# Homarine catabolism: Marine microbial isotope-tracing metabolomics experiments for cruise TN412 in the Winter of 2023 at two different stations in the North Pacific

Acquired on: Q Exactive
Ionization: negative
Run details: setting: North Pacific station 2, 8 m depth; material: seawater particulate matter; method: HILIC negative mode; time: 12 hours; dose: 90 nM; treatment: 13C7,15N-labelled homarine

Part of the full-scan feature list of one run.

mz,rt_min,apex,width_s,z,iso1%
115.029,21.74,1.2e5,20,-,-
135.067,21.74,1.1e5,22,-,-
156.056,21.74,1.0e5,42,-,-
149.035,21.74,9.5e4,30,-,-
116.034,21.74,7.5e4,6,-,-
108.044,21.74,6.5e4,29,-,-
229.084,21.74,6.0e4,44,-,-
109.003,21.74,5.8e4,50,-,-
220.084,21.74,5.8e4,38,-,-
226.073,21.74,5.5e4,18,-,-
215.094,21.74,5.2e4,6,-,-
137.071,21.74,4.9e4,7,-,-
119.048,21.74,4.8e4,7,-,-
144.019,21.74,4.7e4,7,-,-
124.059,21.74,4.7e4,6,-,-
194.057,21.74,4.6e4,7,-,-
132.039,21.74,4.6e4,8,-,-
212.018,21.74,4.4e4,46,-,-
182.047,21.74,4.3e4,8,-,-
131.043,21.74,4.2e4,19,-,-
142.061,21.74,4.1e4,7,-,-
242.105,21.74,4.1e4,8,-,-
160.070,21.74,4.0e4,6,-,-
126.019,21.76,5.5e4,42,-,-
68.024,21.76,4.7e4,7,-,-
214.082,21.79,1.2e5,11,-,-
61.036,21.79,6.7e4,24,-,-
243.100,21.79,5.0e4,8,-,-
61.009,21.79,4.2e4,9,-,-
253.903,21.80,4.8e4,11,-,-
186.933,21.80,3.9e4,15,-,-
61.002,21.85,1.1e5,6,-,-
61.027,21.87,6.4e4,18,-,-
88.003,21.87,4.7e4,41,-,-
241.923,21.87,4.0e4,13,-,-
180.958,21.88,9.2e4,50,-,-
61.005,21.88,4.2e4,6,-,-
117.020,21.91,7.9e4,10,-,-
61.017,21.93,1.9e5,26,-,-
61.017,21.94,3.9e5,10,-,-
164.057,21.94,3.9e4,18,-,-
121.059,21.96,3.8e4,7,-,-
192.077,21.98,4.4e4,8,-,-
211.912,21.99,4.4e4,17,-,-
61.003,22.01,8.4e4,15,-,-
61.009,22.02,4.1e4,8,-,-
134.981,22.04,1.2e5,71,-,-
131.043,22.04,4.9e4,11,-,-
220.916,22.04,4.0e4,10,-,-
214.082,22.05,1.2e5,11,-,-
220.084,22.05,5.6e4,45,-,-
149.082,22.05,4.3e4,11,-,-
194.057,22.05,4.2e4,11,-,-
256.891,22.05,4.0e4,15,-,-
119.043,22.05,4.0e4,13,-,-
215.010,22.07,5.2e4,28,-,-
95.979,22.07,4.4e4,57,-,-
61.027,22.10,7.1e4,17,-,-
98.966,22.10,5.2e4,13,-,-
203.928,22.10,4.5e4,34,-,-
117.020,22.12,8.5e4,9,-,-
190.918,22.13,5.7e4,50,-,-
314.881,22.13,4.5e4,30,-,-
140.965,22.15,1.8e5,47,-,-
78.918,22.15,7.4e4,85,-,-
265.911,22.15,4.2e4,11,-,-
158.035,22.18,9.9e4,14,-,-
102.055,22.19,5.6e4,75,-,-
124.059,22.19,5.2e4,9,-,-
122.054,22.19,4.0e4,38,-,-
222.915,22.21,5.0e4,21,-,-
61.017,22.22,2.8e5,9,-,-
253.903,22.22,3.9e4,7,-,-
119.048,22.24,5.1e4,39,-,-
83.032,22.24,4.1e4,26,-,-
230.068,22.24,4.1e4,22,-,-
61.001,22.26,1.6e5,4,-,-
161.083,22.26,1.4e5,31,-,-
169.051,22.26,8.9e4,27,-,-
192.077,22.26,7.7e4,13,-,-
206.068,22.26,5.9e4,21,-,-
230.105,22.26,5.6e4,45,-,-
243.100,22.26,5.2e4,10,-,-
131.043,22.26,5.1e4,15,-,-
125.071,22.26,5.0e4,16,-,-
108.032,22.26,4.7e4,10,-,-
149.962,22.26,4.6e4,29,-,-
149.071,22.26,4.5e4,17,-,-
151.070,22.26,4.1e4,33,-,-
167.046,22.26,4.1e4,29,-,-
107.060,22.26,4.0e4,20,-,-
198.078,22.27,1.3e5,32,-,-
124.039,22.27,5.2e4,6,-,-
114.019,22.29,1.8e5,21,-,-
137.046,22.29,1.5e5,17,-,-
176.046,22.29,1.1e5,13,-,-
95.060,22.29,9.1e4,23,-,-
210.078,22.29,8.4e4,34,-,-
183.067,22.29,8.0e4,42,-,-
170.047,22.29,7.3e4,9,-,-
241.085,22.29,5.8e4,27,-,-
102.019,22.29,5.5e4,14,-,-
144.019,22.29,4.9e4,65,-,-
194.057,22.29,4.4e4,25,-,-
181.073,22.29,4.3e4,31,-,-
237.089,22.29,4.0e4,13,-,-
173.083,22.30,1.6e5,43,-,-
216.089,22.30,1.5e5,33,-,-
201.078,22.30,1.4e5,28,-,-
121.029,22.30,1.1e5,80,-,-
164.082,22.30,9.6e4,14,-,-
122.071,22.30,6.4e4,33,-,-
229.084,22.30,5.1e4,25,-,-
93.028,22.30,5.1e4,15,-,-
73.016,22.32,2.4e5,26,-,-
61.036,22.32,7.8e4,27,-,-
116.034,22.32,6.8e4,24,-,-
238.949,22.32,6.6e4,67,-,-
103.029,22.32,6.5e4,8,-,-
66.017,22.32,6.1e4,35,-,-
124.014,22.32,6.1e4,7,-,-
139.062,22.32,5.2e4,57,-,-
108.027,22.32,4.9e4,6,-,-
265.910,22.32,4.8e4,9,-,-
239.105,22.32,4.6e4,28,-,-
163.051,22.32,4.1e4,13,-,-
218.105,22.32,4.0e4,19,-,-
160.070,22.32,3.9e4,7,-,-
80.024,22.32,3.7e4,7,-,-
117.020,22.33,1.4e5,29,-,-
122.024,22.33,4.8e4,37,-,-
199.073,22.33,4.7e4,48,-,-
244.084,22.35,4.1e4,35,-,-
186.042,22.35,4.1e4,10,-,-
234.100,22.35,4.0e4,7,-,-
96.027,22.35,3.8e4,7,-,-
93.018,22.36,4.2e4,20,-,-
184.937,22.38,1.3e5,52,-,-
215.094,22.38,4.0e4,6,-,-
137.071,22.40,4.4e4,18,-,-
107.037,22.41,9.3e4,18,-,-
146.054,22.41,8.8e4,33,-,-
106.016,22.41,4.7e4,7,-,-
172.070,22.41,4.1e4,13,-,-
61.001,22.43,3.2e5,7,-,-
93.033,22.43,2.2e5,193,-,-
137.940,22.44,2.1e5,46,-,-
149.082,22.46,4.9e4,20,-,-
129.055,22.46,4.2e4,32,-,-
61.016,22.47,3.0e5,6,-,-
129.045,22.47,5.8e4,11,-,-
93.020,22.47,5.3e4,7,-,-
134.054,22.47,3.9e4,9,-,-
61.017,22.49,1.9e5,8,-,-
126.030,22.49,1.1e5,26,-,-
204.089,22.49,9.3e4,31,-,-
153.066,22.49,5.7e4,26,-,-
188.094,22.49,5.6e4,31,-,-
119.043,22.49,5.0e4,27,-,-
222.915,22.49,4.1e4,31,-,-
240.089,22.49,3.9e4,7,-,-
109.941,22.50,1.0e5,127,-,-
186.933,22.50,6.0e4,34,-,-
203.928,22.50,4.3e4,16,-,-
160.070,22.50,3.8e4,9,-,-
152.082,22.52,4.5e4,26,-,-
117.928,22.52,3.8e4,32,-,-
108.056,22.54,2.2e5,27,-,-
138.030,22.54,2.0e5,44,-,-
114.019,22.54,1.8e5,7,-,-
165.077,22.54,1.3e5,37,-,-
230.068,22.54,5.7e4,11,-,-
108.032,22.54,5.5e4,16,-,-
242.105,22.54,5.2e4,8,-,-
96.032,22.54,4.6e4,17,-,-
136.014,22.54,4.6e4,32,-,-
243.100,22.54,4.2e4,5,-,-
143.045,22.54,3.9e4,12,-,-
111.038,22.54,3.9e4,13,-,-
91.021,22.55,1.9e5,95,-,-
160.062,22.55,1.1e5,28,-,-
141.066,22.55,5.9e4,16,-,-
164.057,22.55,5.2e4,14,-,-
146.046,22.55,5.1e4,12,-,-
111.936,22.55,5.1e4,63,-,-
92.013,22.57,6.0e4,9,-,-
112.998,22.57,5.3e4,14,-,-
215.068,22.57,4.6e4,6,-,-
206.068,22.57,4.3e4,7,-,-
186.067,22.57,4.2e4,10,-,-
237.089,22.57,3.8e4,12,-,-
191.093,22.58,9.4e4,24,-,-
61.027,22.58,6.3e4,36,-,-
123.067,22.58,4.7e4,30,-,-
122.043,22.58,4.5e4,9,-,-
132.039,22.58,4.1e4,16,-,-
280.906,22.65,7.1e4,41,-,-
122.967,22.65,4.0e4,18,-,-
245.914,22.66,5.0e4,13,-,-
253.903,22.68,5.2e4,35,-,-
